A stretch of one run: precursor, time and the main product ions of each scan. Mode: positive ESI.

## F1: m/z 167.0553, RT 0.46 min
91.0561 7
93.0720 6
103.0546 47
110.0358 11
120.0614 5
120.0818 100
121.0813 8
167.0535 5

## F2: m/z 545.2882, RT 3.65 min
133.0850 7
542.2786 30
542.7853 15
543.2799 7
545.2878 100

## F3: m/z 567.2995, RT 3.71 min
133.0896 3
564.2888 23
564.7924 23
565.2935 15
567.2988 100

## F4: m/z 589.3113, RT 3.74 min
89.0610 5
147.0443 3
251.0824 2
558.0169 2
564.2853 2
586.3024 31
586.8058 27
587.3063 8
589.3126 100

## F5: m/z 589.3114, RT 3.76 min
89.0608 6
133.0856 6
349.1817 3
437.2354 3
558.0120 5
586.3030 28
586.8036 24
587.3037 10
589.3131 100

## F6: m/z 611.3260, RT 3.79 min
89.0616 5
133.0860 4
137.0633 2
349.1835 3
393.2159 2
586.3074 2
608.3196 30
608.8221 17
609.3204 10
609.8212 3
611.3265 100

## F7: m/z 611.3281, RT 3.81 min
89.0625 7
99.0434 5
133.0863 17
177.1110 6
393.2080 4
437.2318 4
447.1082 5
608.3161 31
608.8160 20
609.3262 8
611.3258 100

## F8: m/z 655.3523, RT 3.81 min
437.2441 6
481.2640 5
630.3331 5
652.3433 33
652.8483 15
653.3347 7
655.3506 100

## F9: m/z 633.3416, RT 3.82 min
89.0591 2
133.0867 3
207.0555 2
251.0840 2
261.1290 2
305.1561 3
331.1707 2
393.2065 2
437.2346 3
608.3179 2
630.3297 34
630.8256 17
631.3305 9
631.8400 3
633.3384 100

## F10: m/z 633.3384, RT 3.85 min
113.0590 3
133.0850 14
437.2397 4
630.3275 26
630.8332 16
631.3362 9
631.8317 3
633.3365 100

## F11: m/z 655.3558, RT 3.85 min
89.0616 3
133.0857 6
349.1856 2
393.2062 2
652.3433 27
652.8454 21
653.3485 13
655.3514 100

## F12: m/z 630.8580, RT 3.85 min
89.0610 64
133.0886 100
155.0699 54
177.1128 53

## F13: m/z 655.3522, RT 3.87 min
89.0610 2
133.0851 4
305.1545 2
393.2078 2
437.2357 3
652.3400 30
652.8467 13
653.3458 5
653.8481 4
655.3514 100

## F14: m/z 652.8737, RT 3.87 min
133.0874 81
177.1112 69
261.1308 100
271.0604 71
393.2133 86

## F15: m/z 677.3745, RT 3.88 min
133.0846 46
177.1115 19
393.2013 17
437.2357 15
674.3578 100
674.8593 78
675.3569 31
675.8593 12

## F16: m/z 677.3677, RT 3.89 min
133.0863 4
177.1158 3
217.1071 2
349.1819 2
393.2104 4
437.2319 3
481.2616 2
525.2845 2
652.3398 2
674.3542 33
674.8581 21
675.3555 12
675.8542 3
677.3632 100

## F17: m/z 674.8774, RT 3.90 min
89.0622 82
133.0863 100
177.1135 88
349.1820 60
437.2368 61
481.2571 70
525.2846 83

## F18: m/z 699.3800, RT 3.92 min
89.0611 5
133.0852 4
177.1131 2
393.2015 2
437.2436 2
481.2569 3
696.3694 23
696.8720 16
697.3759 10
697.8723 3
699.3771 100

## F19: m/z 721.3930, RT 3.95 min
89.0620 3
133.0901 4
177.1119 4
393.2103 2
718.3814 23
718.8833 10
719.3884 11
719.8778 3
721.3905 100

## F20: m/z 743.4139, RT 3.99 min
89.0596 5
481.2617 5
740.3918 33
740.8951 12
741.4015 7
741.9068 6
743.4044 100

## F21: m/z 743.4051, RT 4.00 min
89.0609 9
133.0855 6
525.2880 4
740.3932 17
740.8963 17
741.3967 12
741.9024 8
743.4042 100

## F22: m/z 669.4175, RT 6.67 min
669.4183 100

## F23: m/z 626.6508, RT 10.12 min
188.9087 2
190.9021 11
245.9362 2
247.9332 2
331.9510 3
353.9509 2
393.9706 3
394.9763 3
413.9809 2
414.9779 4
455.9914 4
456.9950 4
475.9952 2
476.9991 2
477.9906 4
478.9965 4
479.9864 3
540.0059 4
541.0082 12
542.0083 6
559.0204 5
560.0148 3
622.0274 3
623.0314 100
624.0337 67
625.0359 7

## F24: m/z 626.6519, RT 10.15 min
190.9026 10
287.9424 2
329.9585 3
331.9548 4
393.9705 2
394.9730 3
413.9817 3
414.9786 3
415.9765 3
456.9973 4
475.9979 3
476.9888 3
477.9898 5
478.9874 8
540.0069 5
541.0087 18
542.0155 5
559.0203 7
560.0186 5
622.0294 4
623.0322 100
624.0334 81
625.0337 9

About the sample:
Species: Homo sapiens
Instrument: impact
Study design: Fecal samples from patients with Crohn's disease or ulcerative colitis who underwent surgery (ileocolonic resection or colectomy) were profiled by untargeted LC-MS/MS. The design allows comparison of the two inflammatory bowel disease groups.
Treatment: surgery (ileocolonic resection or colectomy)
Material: feces
Clinical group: Crohn's disease
Project: SEED Grants - IBD Fecal
